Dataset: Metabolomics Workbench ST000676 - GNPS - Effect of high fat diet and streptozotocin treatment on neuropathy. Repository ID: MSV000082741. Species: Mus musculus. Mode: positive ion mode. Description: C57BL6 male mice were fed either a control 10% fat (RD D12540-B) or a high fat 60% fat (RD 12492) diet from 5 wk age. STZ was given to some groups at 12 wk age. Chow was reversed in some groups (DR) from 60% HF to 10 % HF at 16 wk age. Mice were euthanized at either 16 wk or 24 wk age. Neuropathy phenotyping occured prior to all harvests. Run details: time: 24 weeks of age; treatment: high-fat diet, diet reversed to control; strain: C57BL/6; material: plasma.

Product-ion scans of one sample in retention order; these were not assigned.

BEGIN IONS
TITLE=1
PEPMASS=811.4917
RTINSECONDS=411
86.0968 4
124.9994 9
184.0723 100
184.9605 5
185.0748 35
524.3724 3
525.3761 4
809.0225 19
END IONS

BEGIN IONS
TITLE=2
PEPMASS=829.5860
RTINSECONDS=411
184.0742 6
341.3060 1
374.1772 1
506.3603 10
516.3093 1
525.3831 1
526.2553 1
526.3123 3
526.3340 6
545.3074 1
627.5226 1
628.5369 1
677.4442 1
687.4419 6
688.2747 3
789.4795 1
810.6036 2
811.5806 1
811.6115 10
812.6072 2
826.9109 1
829.5838 100
END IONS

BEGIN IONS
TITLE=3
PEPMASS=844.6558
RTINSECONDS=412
184.0726 10
786.6057 100
844.6569 23
END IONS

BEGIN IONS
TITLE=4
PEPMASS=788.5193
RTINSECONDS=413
86.0972 3
124.9996 8
184.0728 100
185.0754 54
186.0771 31
525.3762 3
526.3773 3
786.0967 15
END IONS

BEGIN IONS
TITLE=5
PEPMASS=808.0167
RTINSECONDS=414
146.9810 3
184.0730 46
185.0762 4
603.5352 6
625.5193 24
749.5124 34
786.6058 88
787.6079 100
788.6112 29
END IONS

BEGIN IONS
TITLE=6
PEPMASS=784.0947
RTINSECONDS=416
184.0723 100
185.0749 5
600.5094 4
758.5711 6
759.5605 3
764.6017 6
782.5673 3
END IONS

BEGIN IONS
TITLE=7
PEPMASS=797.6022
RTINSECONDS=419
146.9806 2
184.0729 46
185.0755 3
592.5411 3
603.5410 3
607.5678 3
608.5710 40
614.5228 7
625.5200 9
628.5441 4
738.5157 13
749.5143 13
780.5913 5
786.6049 100
787.6116 5
END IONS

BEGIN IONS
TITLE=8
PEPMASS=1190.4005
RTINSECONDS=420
184.0714 6
625.5204 3
746.5879 2
747.5972 2
747.6232 2
749.5153 6
760.5786 3
760.6093 5
774.6043 13
775.6235 3
776.6129 3
782.5599 4
782.5889 3
784.5833 2
785.0943 2
786.6036 69
787.5792 2
787.6099 12
796.5638 4
796.5941 4
797.5845 3
797.6445 4
798.6232 2
808.5881 58
809.5972 12
809.6656 2
810.5829 4
811.6008 2
812.6300 7
813.6238 3
814.6127 3
832.5854 3
834.6009 6
835.5931 2
835.6267 2
1190.3895 100
END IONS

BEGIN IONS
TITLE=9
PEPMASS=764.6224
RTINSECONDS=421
184.0722 10
340.2918 2
579.5361 80
623.5433 13
764.6143 100
END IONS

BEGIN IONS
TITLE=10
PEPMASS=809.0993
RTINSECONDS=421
146.9827 7
184.0724 81
185.0738 5
465.2488 4
603.5417 13
604.5381 13
625.5162 29
626.5084 18
626.5327 15
749.4963 19
749.5280 20
750.5187 25
782.5547 5
783.5666 3
786.6030 67
786.6604 3
787.6113 100
788.6157 47
791.6251 5
END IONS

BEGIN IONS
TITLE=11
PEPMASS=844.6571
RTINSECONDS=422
184.0735 16
786.6059 100
END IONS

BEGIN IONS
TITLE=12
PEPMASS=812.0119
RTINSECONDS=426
124.9992 3
184.0734 100
185.0764 2
810.0273 6
END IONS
